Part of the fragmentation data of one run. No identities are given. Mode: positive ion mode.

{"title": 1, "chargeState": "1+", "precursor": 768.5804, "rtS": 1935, "data": [[751.698,8],[750.566,6],[725.511,2],[723.900,2],[710.678,2],[709.408,2],[690.390,3],[683.771,2],[667.701,2],[650.370,4],[649.393,2],[359.370,3],[331.370,3],[271.305,3],[243.239,2],[228.004,3],[227.214,100],[199.179,64]]}

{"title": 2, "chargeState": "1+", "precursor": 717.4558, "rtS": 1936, "data": [[629.513,2],[605.441,28],[604.439,75],[596.715,2],[563.494,3],[501.421,2],[484.157,2],[482.000,2],[475.394,3],[389.287,4],[363.271,5],[191.142,100],[184.073,12],[163.146,3],[160.096,15],[149.096,6],[142.086,2],[135.080,14]]}

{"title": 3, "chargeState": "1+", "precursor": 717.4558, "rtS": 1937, "data": [[700.448,100],[698.798,3],[659.334,1],[644.497,26],[643.861,5],[605.483,8],[604.534,18],[588.429,3],[532.189,7],[508.360,2],[410.246,3],[191.082,8]]}

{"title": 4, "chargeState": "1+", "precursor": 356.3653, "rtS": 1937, "data": [[339.345,4],[338.341,100],[328.317,2],[326.341,3],[312.324,2],[310.346,10],[310.312,3],[309.314,2],[298.309,2],[297.334,1],[296.330,6],[295.299,17],[286.010,1],[123.117,1],[109.101,1],[103.075,2],[97.101,3],[95.086,2]]}

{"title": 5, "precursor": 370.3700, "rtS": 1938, "data": [[370.365,100],[353.341,4],[352.356,44],[340.356,76],[325.328,2],[324.325,7],[322.346,8],[314.183,2],[312.325,11],[311.293,1],[310.346,2],[294.315,1],[285.278,9],[284.296,1],[282.315,1],[280.298,2],[116.107,2],[98.096,1]]}

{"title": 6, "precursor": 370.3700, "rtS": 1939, "data": [[370.373,4],[354.069,4],[353.377,96],[352.410,100],[342.424,2],[340.397,79],[329.072,2],[328.336,2],[325.370,2],[324.272,9],[314.218,4],[313.187,1],[312.373,16],[311.264,2],[297.260,1],[285.296,11],[268.279,2],[116.144,1]]}

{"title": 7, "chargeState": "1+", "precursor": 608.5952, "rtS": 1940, "data": [[608.599,17],[591.507,50],[590.524,100],[573.455,7],[572.452,11],[562.553,12],[553.451,5],[552.462,10],[551.484,7],[550.517,10],[548.620,8],[524.446,6],[523.241,6],[503.518,7],[496.570,11],[477.531,6],[423.445,18],[284.328,51]]}

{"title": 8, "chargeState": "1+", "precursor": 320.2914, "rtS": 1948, "data": [[303.308,12],[302.334,100],[277.255,13],[260.289,23],[245.180,22],[235.066,15],[221.784,18],[220.196,10],[219.206,17],[218.269,17],[194.237,19],[178.200,14],[175.179,35],[161.182,16],[159.155,9],[135.115,16],[109.142,20],[83.119,8]]}

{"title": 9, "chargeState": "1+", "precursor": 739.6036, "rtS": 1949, "data": [[739.613,100],[722.619,24],[721.700,94],[707.700,9],[703.601,43],[695.738,11],[681.721,25],[680.591,11],[679.599,36],[665.624,47],[654.242,13],[641.655,21],[601.747,10],[549.507,11],[473.430,11],[455.480,12],[399.389,41],[378.116,13]]}

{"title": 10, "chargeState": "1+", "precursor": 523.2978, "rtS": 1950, "data": [[506.455,10],[505.438,37],[504.714,13],[491.512,3],[487.519,4],[467.417,3],[465.323,12],[463.451,8],[449.427,5],[445.330,7],[401.255,100],[325.165,56],[323.378,3],[309.215,10],[297.266,4],[221.099,17],[193.024,9],[117.035,14]]}

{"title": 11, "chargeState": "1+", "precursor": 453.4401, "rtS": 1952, "data": [[438.535,12],[436.481,33],[435.404,100],[434.527,7],[417.426,10],[407.453,7],[406.403,18],[405.366,7],[397.340,14],[395.386,13],[383.463,5],[380.349,5],[365.274,6],[340.357,8],[327.331,7],[298.319,6],[233.107,17],[205.226,6]]}

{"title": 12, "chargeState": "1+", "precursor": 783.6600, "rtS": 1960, "data": [[766.631,28],[765.645,100],[751.713,8],[747.526,22],[735.653,14],[725.562,20],[724.620,43],[723.591,21],[709.911,10],[685.524,16],[671.723,10],[670.609,8],[653.521,11],[629.398,11],[628.487,10],[599.930,8],[499.439,9],[425.404,11]]}

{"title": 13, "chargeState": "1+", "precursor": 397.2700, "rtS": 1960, "data": [[379.372,88],[378.413,100],[369.320,31],[368.337,38],[361.445,14],[360.305,24],[355.340,16],[352.430,12],[341.264,15],[338.366,12],[337.337,17],[323.272,21],[193.155,12],[152.087,12],[150.936,17],[140.851,18],[109.148,18],[95.036,13]]}

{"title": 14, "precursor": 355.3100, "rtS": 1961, "data": [[338.394,39],[337.385,35],[336.387,12],[327.402,5],[310.374,24],[299.221,5],[297.183,6],[296.354,100],[295.328,7],[281.298,3],[271.234,4],[267.187,3],[243.187,6],[229.132,4],[201.123,7],[176.019,3],[175.031,3],[104.038,2]]}

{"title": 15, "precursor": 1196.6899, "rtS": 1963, "data": [[1179.121,100],[1170.635,19],[1162.591,17],[1160.804,22],[1147.938,27],[1137.955,27],[1136.721,22],[1109.994,36],[1098.088,19],[976.120,24],[930.869,28],[905.929,23],[890.781,20],[887.742,23],[881.722,21],[841.871,25],[825.768,30],[397.367,23]]}

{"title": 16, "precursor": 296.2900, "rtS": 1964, "data": [[279.322,39],[278.247,100],[267.757,9],[261.278,9],[254.264,23],[251.296,7],[240.242,8],[236.287,14],[218.269,5],[214.001,8],[213.233,26],[212.246,18],[184.029,9],[170.207,25],[140.171,12],[126.169,7],[125.118,16],[123.090,11]]}

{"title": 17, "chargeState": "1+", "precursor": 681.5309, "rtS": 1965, "data": [[663.657,17],[662.828,2],[651.632,7],[625.637,4],[415.249,4],[398.307,1],[397.196,52],[379.235,3],[367.167,1],[341.247,3],[323.024,100]]}

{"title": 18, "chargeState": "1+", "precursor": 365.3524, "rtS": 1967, "data": [[348.316,7],[347.407,100],[333.253,5],[329.365,15],[323.367,6],[319.351,6],[309.295,11],[307.279,10],[305.206,6],[295.270,5],[289.319,6],[283.342,6],[281.260,5],[253.224,7],[249.118,5],[179.032,4],[122.994,6],[95.097,5]]}

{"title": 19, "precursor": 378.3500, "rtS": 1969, "data": [[362.318,5],[361.336,56],[360.331,100],[350.373,12],[348.427,3],[332.407,4],[322.372,6],[320.328,7],[319.350,9],[318.352,6],[276.313,4],[265.226,5],[252.227,4],[223.197,3],[222.168,10],[208.952,4],[149.170,3],[123.162,4]]}

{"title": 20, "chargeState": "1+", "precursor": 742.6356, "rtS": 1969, "data": [[724.587,2],[667.119,2],[644.519,2],[559.426,3],[523.603,1],[478.226,2],[477.217,1],[476.347,3],[441.339,4],[311.294,4],[184.073,100],[157.065,2],[137.055,2],[135.081,3],[135.011,2],[124.999,2],[121.100,1],[100.112,2]]}

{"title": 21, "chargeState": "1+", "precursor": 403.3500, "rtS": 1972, "data": [[385.358,27],[384.413,100],[383.411,2],[367.397,16],[366.412,58],[365.368,2],[356.420,5],[342.361,3],[276.295,3],[272.328,4],[258.202,4],[254.233,3],[248.293,2],[240.221,2],[230.151,2],[189.213,2],[177.132,2],[176.092,3]]}

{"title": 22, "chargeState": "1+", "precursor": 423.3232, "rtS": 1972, "data": [[406.353,7],[405.392,100],[404.464,19],[395.456,3],[392.429,3],[391.457,11],[382.330,60],[377.406,8],[375.421,7],[367.282,11],[363.447,8],[347.331,3],[323.394,4],[319.313,27],[279.350,3],[239.119,3],[163.201,3],[113.043,7]]}

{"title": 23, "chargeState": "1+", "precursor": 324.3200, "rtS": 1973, "data": [[307.250,12],[282.251,70],[268.301,61],[265.186,12],[254.255,91],[240.228,100],[226.216,92],[212.156,82],[198.241,93],[184.156,55],[170.130,32],[156.146,25],[142.171,20],[139.065,13],[125.124,25],[111.135,39],[97.107,43],[83.119,18]]}

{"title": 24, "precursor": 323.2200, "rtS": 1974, "data": [[306.299,12],[305.365,100],[304.289,11],[287.321,12],[267.175,13],[263.325,5],[247.287,5],[245.162,6],[221.160,11],[203.226,5],[197.190,15],[179.198,7],[151.077,9],[137.179,8],[122.912,17],[113.148,6],[110.986,14],[109.110,16]]}

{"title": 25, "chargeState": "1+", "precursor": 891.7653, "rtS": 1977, "data": [[882.541,3],[874.681,11],[873.626,33],[857.860,3],[856.964,2],[855.948,4],[852.157,3],[846.724,2],[838.976,2],[833.902,3],[831.641,4],[786.625,2],[625.400,2],[608.482,5],[607.622,100],[491.429,18],[490.548,3],[323.249,4]]}

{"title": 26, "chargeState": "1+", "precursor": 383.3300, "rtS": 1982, "data": [[366.329,7],[365.307,100],[355.409,48],[354.426,45],[341.235,3],[327.240,5],[325.275,4],[324.201,5],[323.191,46],[309.333,5],[285.350,5],[271.285,5],[255.322,3],[253.304,5],[243.277,4],[229.143,5],[217.231,4],[163.099,3]]}

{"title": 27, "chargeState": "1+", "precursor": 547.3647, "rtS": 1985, "data": [[530.523,24],[529.532,100],[528.603,21],[519.757,6],[515.548,24],[514.656,5],[511.934,9],[501.474,9],[491.526,14],[490.528,6],[489.597,10],[488.836,9],[487.439,10],[475.470,4],[472.430,4],[435.473,5],[433.529,6],[406.423,4]]}

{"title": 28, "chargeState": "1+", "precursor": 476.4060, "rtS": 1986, "data": [[468.030,2],[459.422,29],[458.506,21],[457.543,6],[451.291,3],[441.500,4],[420.361,7],[419.375,2],[418.337,2],[365.304,4],[364.345,100],[347.286,3],[334.744,3],[333.269,2],[321.205,17],[303.269,2],[235.232,3],[209.162,6]]}

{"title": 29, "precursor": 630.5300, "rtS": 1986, "data": [[575.639,3],[519.570,100],[518.560,17],[502.534,4],[476.501,18],[475.542,2],[430.504,1],[390.439,3],[364.354,6]]}

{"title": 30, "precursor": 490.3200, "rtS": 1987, "data": [[434.252,27],[433.249,4],[378.190,100],[377.187,37],[322.128,21],[321.124,12],[265.060,2],[252.166,1],[234.155,2],[223.979,2],[205.157,1],[144.855,1],[117.070,1]]}

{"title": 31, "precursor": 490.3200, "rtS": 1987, "data": [[473.444,26],[472.466,5],[471.493,1],[434.932,5],[434.315,100],[433.320,23],[378.285,9],[377.349,4]]}

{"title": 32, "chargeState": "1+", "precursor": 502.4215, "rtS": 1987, "data": [[485.374,27],[484.450,45],[483.508,8],[467.389,11],[459.287,3],[446.324,14],[445.372,4],[444.459,5],[443.332,5],[442.374,4],[391.317,5],[390.316,100],[373.368,5],[363.392,3],[347.287,23],[308.323,4],[235.134,5],[221.023,6]]}

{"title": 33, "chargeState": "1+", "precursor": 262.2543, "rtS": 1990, "data": [[245.228,91],[244.296,100],[234.280,17],[227.128,12],[221.221,21],[220.141,39],[219.257,17],[217.024,20],[206.085,15],[202.213,26],[177.024,23],[165.063,16],[164.210,22],[158.094,12],[149.123,21],[138.078,24],[135.979,22],[135.135,26]]}

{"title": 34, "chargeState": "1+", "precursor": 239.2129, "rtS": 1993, "data": [[222.124,39],[221.206,100],[197.240,4],[196.148,17],[195.076,3],[182.237,43],[179.154,4],[178.067,5],[167.167,15],[166.190,24],[164.162,11],[141.124,3],[140.012,6],[138.959,21],[138.136,12],[126.108,4],[125.164,4],[124.159,18]]}

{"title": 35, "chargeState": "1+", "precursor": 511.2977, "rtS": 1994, "data": [[494.451,6],[493.443,34],[492.485,11],[482.319,3],[481.335,100],[479.514,3],[475.520,3],[467.566,3],[465.561,4],[455.361,6],[454.455,2],[453.425,5],[452.473,3],[451.351,4],[423.323,2],[275.143,91],[229.132,17],[227.016,2]]}

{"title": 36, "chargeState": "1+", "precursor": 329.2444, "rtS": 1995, "data": [[329.242,100],[311.163,1],[299.313,11],[298.310,6],[281.302,1],[280.299,1],[156.174,1]]}

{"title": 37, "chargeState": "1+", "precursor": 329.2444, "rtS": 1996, "data": [[312.325,5],[311.257,29],[299.346,77],[298.366,100],[273.227,14],[268.233,8],[267.197,5],[259.277,5],[253.202,8],[251.025,6],[245.253,4],[243.251,6],[231.286,5],[219.229,5],[217.254,4],[209.120,16],[203.217,5],[175.184,4]]}

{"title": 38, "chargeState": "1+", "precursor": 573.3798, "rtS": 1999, "data": [[556.572,18],[555.563,100],[554.733,42],[537.664,15],[527.634,9],[522.592,9],[517.401,14],[516.484,13],[515.598,23],[514.756,7],[513.587,13],[499.533,7],[498.656,8],[496.882,7],[488.164,11],[474.464,9],[460.545,7],[363.397,7]]}

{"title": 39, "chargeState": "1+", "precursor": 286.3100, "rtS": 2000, "data": [[269.876,15],[269.240,100],[254.320,6],[245.240,5],[230.238,6],[229.233,5],[227.137,18],[226.218,33],[225.027,14],[215.190,9],[211.184,5],[184.213,10],[174.134,4],[170.215,8],[165.206,5],[161.208,4],[154.083,5],[148.189,4]]}

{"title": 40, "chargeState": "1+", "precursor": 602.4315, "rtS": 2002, "data": [[585.457,23],[584.500,46],[583.552,13],[567.528,4],[546.293,8],[545.682,8],[544.549,7],[543.628,5],[542.529,7],[516.194,5],[515.311,100],[513.441,3],[503.742,6],[502.880,4],[490.490,5],[489.417,13],[488.503,4],[459.428,3]]}

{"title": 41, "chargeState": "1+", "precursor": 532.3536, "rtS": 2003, "data": [[515.479,43],[514.495,100],[513.523,20],[497.511,6],[496.593,9],[489.484,46],[488.370,7],[487.170,7],[476.339,57],[475.495,17],[474.531,17],[473.536,17],[472.489,17],[471.457,7],[447.272,25],[420.189,18],[419.139,9],[391.465,6]]}

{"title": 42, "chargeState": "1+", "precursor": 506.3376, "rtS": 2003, "data": [[495.672,28],[488.947,100],[465.165,37],[450.806,28],[400.201,33],[394.328,45],[371.902,39],[351.303,29],[340.331,29],[301.295,31],[289.944,28],[201.182,34],[173.950,48],[140.143,48],[123.116,60],[112.983,30],[109.101,63],[95.085,42]]}

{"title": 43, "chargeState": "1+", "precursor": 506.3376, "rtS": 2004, "data": [[489.414,20],[488.497,100],[487.552,8],[478.302,4],[474.411,6],[471.513,4],[470.497,8],[449.747,11],[448.518,22],[447.512,6],[446.535,10],[433.493,6],[432.514,6],[431.526,4],[421.122,4],[406.460,4],[394.407,11],[393.471,5]]}

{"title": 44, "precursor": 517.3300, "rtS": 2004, "data": [[517.335,34],[462.395,1],[461.271,100],[460.268,26],[443.267,1],[405.209,100],[404.206,54],[403.201,9],[349.145,7],[348.142,7],[347.139,1],[269.000,1],[252.132,1],[250.994,2],[228.203,4],[227.200,9],[128.953,2],[98.939,1]]}

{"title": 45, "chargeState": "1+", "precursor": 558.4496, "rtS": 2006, "data": [[515.310,91],[446.357,64],[445.347,63],[395.349,37],[372.174,31],[340.001,38],[292.200,43],[205.122,60],[155.822,33],[149.059,34],[140.142,41],[133.085,38],[126.049,33],[123.116,44],[118.900,31],[109.101,50],[100.112,100],[95.086,52]]}

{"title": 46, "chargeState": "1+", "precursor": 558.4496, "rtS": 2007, "data": [[549.572,6],[541.415,99],[540.806,100],[539.953,34],[523.480,9],[515.437,29],[514.659,6],[502.483,14],[501.516,8],[500.473,21],[498.428,7],[497.474,12],[495.431,7],[473.302,12],[446.376,14],[403.249,8],[340.153,10],[184.229,8]]}

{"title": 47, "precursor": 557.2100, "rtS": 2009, "data": [[540.310,100],[539.677,68],[538.598,17],[525.526,3],[521.618,2],[501.349,9],[500.384,8],[499.464,5],[498.715,4],[497.525,5],[472.392,5],[445.439,3],[444.434,4],[443.421,4],[438.510,3],[371.382,3],[339.943,10],[183.227,15]]}

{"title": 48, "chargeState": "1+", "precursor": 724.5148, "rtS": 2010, "data": [[707.528,4],[706.567,9],[705.591,3],[666.689,2],[665.737,2],[664.760,2],[663.748,2],[639.220,2],[630.513,23],[626.672,5],[625.626,6],[603.558,2],[227.176,16],[210.924,2],[210.119,100],[199.139,11],[196.177,5],[153.192,3]]}

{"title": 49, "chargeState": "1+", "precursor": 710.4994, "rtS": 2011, "data": [[693.706,2],[692.716,10],[691.681,2],[677.740,2],[675.945,2],[674.731,3],[654.394,2],[652.595,2],[650.607,2],[649.730,2],[629.562,2],[625.422,2],[612.771,3],[611.763,2],[590.658,1],[589.658,2],[196.195,100],[195.049,12]]}

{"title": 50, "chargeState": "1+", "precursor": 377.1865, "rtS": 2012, "data": [[360.349,4],[359.348,23],[358.252,2],[345.375,1],[322.054,2],[321.205,100],[319.276,4],[317.209,3],[309.082,2],[291.287,1],[279.074,1],[265.109,7],[191.200,2],[163.139,1],[123.077,3],[111.135,2],[109.091,2],[97.053,1]]}

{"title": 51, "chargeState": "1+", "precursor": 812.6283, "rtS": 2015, "data": [[745.224,4],[735.763,4],[629.457,4],[627.530,10],[605.548,27],[564.585,3],[539.287,3],[510.703,3],[474.688,4],[298.303,3],[244.810,4],[238.105,3],[207.997,100],[199.171,4],[120.965,14],[117.069,4],[106.908,3],[106.906,3]]}

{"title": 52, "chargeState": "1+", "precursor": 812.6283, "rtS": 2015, "data": [[795.700,7],[794.590,17],[778.794,3],[776.776,3],[769.756,2],[768.703,2],[754.645,6],[753.642,16],[752.694,5],[727.500,11],[725.718,16],[714.666,7],[700.738,4],[627.690,18],[605.749,14],[515.404,100],[459.290,7],[208.000,9]]}

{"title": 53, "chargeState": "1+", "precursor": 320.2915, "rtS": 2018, "data": [[303.287,25],[302.337,100],[284.357,8],[260.292,9],[245.271,10],[207.238,13],[203.255,6],[194.218,7],[193.204,9],[191.191,7],[183.879,9],[179.196,12],[178.159,5],[165.031,9],[149.881,5],[137.147,11],[123.070,15],[121.080,10]]}

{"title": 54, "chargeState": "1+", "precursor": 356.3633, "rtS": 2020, "data": [[339.304,21],[338.375,100],[327.864,5],[326.325,7],[310.379,7],[301.306,3],[300.337,25],[299.244,2],[298.360,2],[297.224,2],[296.330,6],[284.293,2],[268.236,3],[243.287,2],[229.234,2],[226.901,2],[103.118,3],[90.039,15]]}

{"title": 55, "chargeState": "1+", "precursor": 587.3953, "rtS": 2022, "data": [[570.569,21],[569.562,100],[568.679,21],[551.525,15],[543.517,15],[541.670,10],[531.492,10],[529.420,48],[527.615,15],[515.496,19],[485.538,16],[475.444,15],[467.448,10],[448.272,15],[447.198,10],[430.363,40],[352.193,15],[351.288,12]]}

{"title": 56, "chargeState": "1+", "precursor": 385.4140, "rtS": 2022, "data": [[367.342,2],[366.371,3],[356.378,1],[329.128,1],[324.326,2],[323.330,3],[271.318,4],[270.315,8],[217.122,100],[216.114,4],[215.106,2],[189.129,2],[189.090,36],[188.082,10],[149.059,2],[123.116,1],[109.101,2],[95.085,2]]}

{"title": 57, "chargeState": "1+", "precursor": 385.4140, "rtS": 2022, "data": [[368.330,4],[367.304,15],[366.448,2],[357.404,2],[341.375,2],[339.342,2],[338.354,1],[329.186,6],[325.316,5],[324.361,4],[323.364,2],[311.242,1],[301.265,1],[273.259,2],[259.209,1],[217.881,2],[217.017,100],[188.980,9]]}

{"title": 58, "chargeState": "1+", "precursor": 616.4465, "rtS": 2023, "data": [[607.694,14],[599.492,52],[598.586,80],[597.725,20],[581.487,9],[570.649,11],[558.521,18],[556.495,9],[531.233,8],[529.397,29],[518.445,13],[517.457,46],[516.548,14],[515.419,45],[503.500,100],[502.535,18],[477.557,10],[476.473,45]]}

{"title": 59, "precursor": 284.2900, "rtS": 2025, "data": [[268.090,5],[267.186,63],[266.291,100],[256.178,5],[252.236,6],[242.103,12],[240.285,8],[238.868,9],[228.216,13],[226.215,13],[222.999,6],[221.085,6],[214.163,5],[202.109,9],[167.178,5],[166.195,13],[124.997,10],[88.099,4]]}

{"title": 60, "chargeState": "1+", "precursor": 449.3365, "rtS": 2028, "data": [[432.353,9],[431.465,100],[430.448,7],[421.333,5],[419.446,7],[417.448,4],[413.398,9],[403.418,6],[393.392,12],[391.442,14],[389.296,19],[347.430,4],[327.321,3],[321.375,3],[247.188,4],[151.128,3],[123.049,5],[109.118,4]]}

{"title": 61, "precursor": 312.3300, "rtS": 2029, "data": [[312.325,100],[256.263,7],[240.240,1],[97.101,1],[95.085,1]]}

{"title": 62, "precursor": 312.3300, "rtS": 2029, "data": [[295.286,18],[294.198,31],[284.350,2],[279.955,3],[277.303,4],[276.251,4],[270.312,3],[256.260,100],[254.238,5],[253.243,3],[252.304,3],[240.242,69],[239.236,17],[222.265,6],[125.065,5],[111.842,2],[109.142,4],[97.098,3]]}

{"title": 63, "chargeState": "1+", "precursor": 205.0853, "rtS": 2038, "data": [[188.956,5],[188.218,100],[170.205,2],[169.169,3],[164.167,3],[159.172,6],[149.155,95],[135.935,12],[134.120,4],[133.114,5],[107.146,7],[104.022,3]]}

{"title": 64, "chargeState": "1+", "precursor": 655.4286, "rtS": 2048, "data": [[638.550,92],[637.680,100],[636.801,42],[619.599,17],[599.508,75],[597.599,50],[596.933,21],[595.637,36],[594.892,27],[581.510,17],[579.348,16],[570.611,27],[561.535,25],[551.495,17],[535.561,16],[509.437,21],[328.324,30],[295.213,16]]}

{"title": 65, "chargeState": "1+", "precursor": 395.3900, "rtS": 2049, "data": [[378.347,9],[377.339,100],[359.417,27],[351.393,13],[339.306,16],[337.352,8],[335.320,10],[233.207,9],[207.067,6],[193.141,9],[179.173,8],[165.194,16],[151.052,38],[137.097,9],[111.100,12],[109.074,13],[97.071,7],[95.059,10]]}

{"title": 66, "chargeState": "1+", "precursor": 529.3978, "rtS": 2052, "data": [[520.883,3],[512.421,10],[511.445,44],[494.435,3],[493.374,3],[485.490,3],[483.512,4],[482.526,5],[473.466,100],[472.730,4],[471.344,5],[470.257,3],[469.276,6],[457.257,4],[455.414,3],[417.278,7],[413.411,3],[273.164,4]]}

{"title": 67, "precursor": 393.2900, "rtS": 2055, "data": [[376.438,51],[375.438,100],[374.368,10],[357.434,11],[335.411,79],[333.399,8],[309.327,6],[281.205,68],[280.301,41],[263.108,15],[262.072,8],[235.250,6],[166.881,10],[151.098,35],[123.138,8],[114.117,14],[113.119,22],[109.104,12]]}

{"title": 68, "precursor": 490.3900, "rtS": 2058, "data": [[474.217,2],[473.432,100],[472.535,19],[471.543,3],[460.425,3],[455.488,6],[434.309,11],[433.488,3],[432.662,2],[431.505,4],[417.392,1],[391.261,8],[378.303,2],[329.080,6],[305.252,3],[298.361,2],[273.108,14],[151.122,2]]}

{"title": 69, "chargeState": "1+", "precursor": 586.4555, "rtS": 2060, "data": [[569.502,48],[568.526,100],[550.527,17],[542.598,8],[540.675,8],[530.485,35],[529.407,10],[528.681,8],[526.574,17],[501.508,14],[499.431,13],[484.414,11],[474.383,11],[447.469,11],[429.348,25],[351.296,13],[261.098,7],[221.209,7]]}

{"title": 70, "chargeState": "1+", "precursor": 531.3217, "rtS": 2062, "data": [[513.612,2],[476.137,5],[475.357,100],[419.264,10]]}

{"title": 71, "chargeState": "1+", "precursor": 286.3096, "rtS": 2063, "data": [[269.161,22],[268.240,100],[251.300,3],[244.238,4],[240.227,4],[229.215,2],[228.265,1],[226.168,6],[225.189,1],[212.213,3],[211.271,2],[177.129,1],[170.095,1],[152.046,1],[90.077,1],[86.104,1],[81.062,2],[62.068,1]]}

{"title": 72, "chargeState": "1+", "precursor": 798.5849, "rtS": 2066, "data": [[789.965,11],[781.541,31],[780.622,100],[766.750,10],[762.804,21],[755.833,11],[740.642,19],[739.729,16],[738.885,21],[737.773,15],[724.702,13],[713.251,35],[686.945,20],[675.823,10],[657.776,21],[644.639,9],[613.573,14],[592.030,9]]}

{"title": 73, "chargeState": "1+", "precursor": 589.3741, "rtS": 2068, "data": [[572.572,12],[571.551,100],[570.598,19],[557.571,10],[553.640,12],[545.477,7],[543.762,11],[533.439,24],[532.433,10],[531.496,22],[530.556,73],[529.514,33],[515.385,15],[504.518,9],[499.482,6],[477.422,18],[476.508,7],[475.348,6]]}

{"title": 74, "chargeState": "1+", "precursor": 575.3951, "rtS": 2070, "data": [[557.450,4],[530.430,100],[517.459,4],[516.446,1],[487.450,2],[487.401,1],[441.217,2],[380.172,2],[349.156,2],[337.154,2],[309.278,2],[292.203,1],[140.143,8],[123.117,2],[123.081,1],[109.101,2],[97.101,1],[95.085,2]]}

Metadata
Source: Homo sapiens
MS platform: LTQ Orbitrap Velos
Sample: time: 48 h; method: lipidomics LC-MS/MS positive mode, HSS T3 column, LTQ Orbitrap Velos; material: primary human airway epithelial cells; treatment: mock infection
Project: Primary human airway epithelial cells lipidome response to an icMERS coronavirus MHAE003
